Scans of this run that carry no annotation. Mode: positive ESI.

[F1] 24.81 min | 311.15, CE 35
# m/z, intensity [%]
231.23, 3
249.19, 100
251.24, 24
253.21, 3
259.09, 6
265.17, 5
275.25, 4
279.16, 4
283.30, 5
293.21, 66
299.20, 5

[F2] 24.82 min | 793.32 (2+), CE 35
# m/z, intensity [%]
278.99, 4
318.29, 3
393.24, 4
444.39, 3
468.23, 8
468.91, 3
525.21, 12
534.41, 100
535.30, 6
543.39, 16
613.47, 4
640.38, 7
703.36, 7
727.42, 5
761.23, 5
762.30, 3
770.40, 3
774.38, 3
997.39, 4
1025.55, 3
1042.72, 7
1043.34, 82
1044.31, 39
1045.44, 8
1175.28, 44
1176.32, 21
1177.33, 5
1279.44, 6
1321.30, 6
1453.37, 4

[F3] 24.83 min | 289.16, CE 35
# m/z, intensity [%]
235.18, 8
253.09, 100
270.46, 8
271.12, 48

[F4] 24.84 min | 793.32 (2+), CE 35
# m/z, intensity [%]
263.15, 5
279.16, 3
318.27, 4
468.17, 10
525.19, 10
534.20, 85
534.93, 12
543.23, 14
550.33, 6
640.20, 5
703.29, 9
727.42, 5
749.36, 4
761.18, 4
997.23, 4
1025.38, 3
1043.34, 100
1044.37, 18
1175.37, 54
1176.43, 9
1279.38, 4
1321.35, 4
1453.35, 3

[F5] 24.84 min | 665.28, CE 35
# m/z, intensity [%]
259.17, 4
301.25, 20
319.20, 32
337.16, 30
482.22, 4
512.07, 4
542.23, 5
615.25, 18
628.60, 11
629.21, 50
632.44, 4
633.21, 24
647.21, 100

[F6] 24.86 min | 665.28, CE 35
# m/z, intensity [%]
301.21, 14
319.21, 20
337.13, 23
615.19, 13
629.13, 68
632.55, 3
633.27, 8
647.24, 100
648.18, 3

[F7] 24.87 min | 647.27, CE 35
# m/z, intensity [%]
303.23, 5
523.35, 5
615.23, 36
629.31, 100

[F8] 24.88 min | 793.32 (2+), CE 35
# m/z, intensity [%]
393.20, 4
468.23, 7
525.24, 8
534.26, 75
543.37, 14
550.14, 5
613.30, 4
640.13, 6
703.18, 6
727.08, 4
749.38, 6
761.46, 8
775.47, 6
1043.28, 100
1175.30, 42
1279.37, 6
1321.35, 6
1453.23, 3

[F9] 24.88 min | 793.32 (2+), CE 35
# m/z, intensity [%]
263.24, 4
278.95, 4
381.27, 4
393.28, 5
444.34, 8
468.27, 9
525.24, 11
534.30, 100
543.26, 16
550.51, 7
613.40, 4
640.16, 4
703.36, 8
749.47, 5
761.31, 6
775.30, 7
1043.31, 100
1044.31, 28
1175.38, 47
1176.41, 12
1279.25, 8
1321.36, 3

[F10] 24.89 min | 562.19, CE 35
# m/z, intensity [%]
177.10, 11
314.21, 100
386.27, 31

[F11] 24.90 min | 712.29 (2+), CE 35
# m/z, intensity [%]
312.20, 8
363.15, 5
387.31, 15
423.07, 6
453.27, 100
453.87, 30
462.36, 25
550.35, 4
554.71, 10
555.38, 22
588.21, 3
646.42, 5
681.28, 4
689.31, 6
693.17, 5
833.16, 4
835.43, 11
836.34, 4
881.36, 55
882.43, 20
883.59, 3
967.34, 4
977.46, 4
1013.36, 35
1014.45, 17
1291.18, 7
1292.13, 5

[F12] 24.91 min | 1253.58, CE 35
# m/z, intensity [%]
525.55, 79
765.29, 58
880.06, 100
1061.09, 31
1070.44, 40
1077.33, 41
1114.76, 53
1228.70, 63

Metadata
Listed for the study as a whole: Medicago truncatula, blank sample
MS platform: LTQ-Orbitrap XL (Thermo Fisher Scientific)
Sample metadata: treatment: Unlabeled; organism: Medicago truncatula; cultivar: Jemalong A17
Project: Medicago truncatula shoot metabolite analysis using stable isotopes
